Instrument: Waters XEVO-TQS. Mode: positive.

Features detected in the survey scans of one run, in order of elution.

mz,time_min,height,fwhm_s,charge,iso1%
573.386,8.14,2.8e7,12,-,-
573.514,8.14,2.8e7,16,-,-
251.900,8.17,7.4e7,37,-,-
252.220,8.17,7.1e7,37,-,-
252.092,8.17,6.9e7,53,-,-
251.771,8.17,6.5e7,41,-,-
252.156,8.17,6.4e7,41,-,-
251.707,8.17,6.1e7,37,-,-
252.284,8.17,5.8e7,37,-,-
251.643,8.17,5.6e7,37,-,-
252.412,8.17,4.3e7,24,-,-
172.238,8.17,3.7e7,35,-,-
584.014,8.17,3.2e7,16,-,-
584.526,8.17,3.2e7,18,-,-
731.905,8.17,3.1e7,16,-,-
628.958,8.17,3.1e7,22,-,-
584.590,8.17,2.8e7,18,-,-
627.870,8.17,2.7e7,14,-,-
654.631,8.21,9.9e7,94,-,-
655.399,8.21,7.7e7,88,-,-
171.918,8.21,4.4e7,39,-,-
172.046,8.21,4.4e7,57,-,-
654.375,8.21,4.3e7,18,-,-
172.174,8.21,4.1e7,69,-,-
659.048,8.21,3.7e7,22,-,-
659.112,8.21,3.6e7,14,-,-
761.354,8.21,3.6e7,33,-,-
732.609,8.21,3.4e7,12,-,-
584.718,8.21,3.1e7,16,-,-
717.436,8.21,3.0e7,16,-,-
551.554,8.21,3.0e7,18,-,-
654.567,8.24,9.8e7,90,-,-
654.503,8.24,8.9e7,90,-,-
655.655,8.24,7.6e7,88,-,-
655.847,8.24,7.3e7,94,-,-
278.602,8.24,7.1e7,108,-,-
171.982,8.24,4.4e7,41,-,-
805.336,8.24,4.4e7,39,-,-
171.854,8.24,4.3e7,43,-,-
171.790,8.24,4.1e7,41,-,-
171.725,8.24,3.8e7,37,-,-
658.984,8.24,3.5e7,29,-,-
717.308,8.24,3.5e7,33,-,-
171.661,8.24,3.5e7,33,-,-
659.240,8.24,3.4e7,10,-,-
659.176,8.24,3.4e7,12,-,-
172.302,8.24,3.3e7,31,-,-
171.597,8.24,3.3e7,31,-,-
629.086,8.24,2.9e7,20,-,-
759.946,8.28,4.6e7,65,-,-
658.664,8.28,4.5e7,41,-,-
761.482,8.28,3.4e7,27,-,-
363.444,8.31,9.9e7,106,-,-
363.572,8.31,6.3e7,116,-,-
363.636,8.31,4.4e7,39,-,-
499.374,8.31,4.0e7,33,-,-
759.882,8.31,3.7e7,24,-,-
671.853,8.31,3.6e7,27,-,-
610.071,8.34,6.8e7,10,-,-
609.815,8.34,6.4e7,10,-,-
610.007,8.34,5.9e7,8,-,-
610.263,8.34,5.6e7,8,-,-
611.800,8.34,4.5e7,8,-,-
609.943,8.38,6.4e7,8,-,-
610.199,8.38,6.3e7,10,-,-
610.135,8.38,6.0e7,10,-,-
609.751,8.38,5.8e7,10,-,-
609.879,8.38,5.5e7,10,-,-
611.864,8.38,5.5e7,10,-,-
610.391,8.38,5.2e7,8,-,-
499.438,8.38,4.0e7,37,-,-
657.384,8.41,1.1e8,88,-,-
657.448,8.41,1.0e8,90,-,-
744.004,8.41,9.8e7,10,-,-
655.911,8.41,9.7e7,88,-,-
657.512,8.41,9.5e7,88,-,-
657.576,8.41,9.3e7,88,-,-
788.307,8.41,9.1e7,24,-,-
657.704,8.41,9.0e7,88,-,-
657.640,8.41,8.6e7,88,-,-
788.179,8.41,8.5e7,24,-,-
657.768,8.41,7.1e7,88,-,-
657.832,8.41,6.9e7,88,-,-
687.474,8.41,6.3e7,8,-,-
611.928,8.41,5.9e7,14,-,-
657.896,8.41,5.9e7,88,-,-
657.960,8.41,5.8e7,41,-,-
658.088,8.41,5.5e7,39,-,-
658.152,8.41,5.4e7,37,-,-
658.344,8.41,5.2e7,37,-,-
658.024,8.41,5.1e7,39,-,-
658.536,8.41,4.8e7,39,-,-
658.280,8.41,4.7e7,35,-,-
658.856,8.41,4.7e7,35,-,-
658.728,8.41,4.6e7,37,-,-
672.685,8.41,4.3e7,43,-,-
612.248,8.45,8.9e7,12,-,-
612.312,8.45,8.7e7,14,-,-
612.120,8.45,8.5e7,16,-,-
612.568,8.45,8.4e7,12,-,-
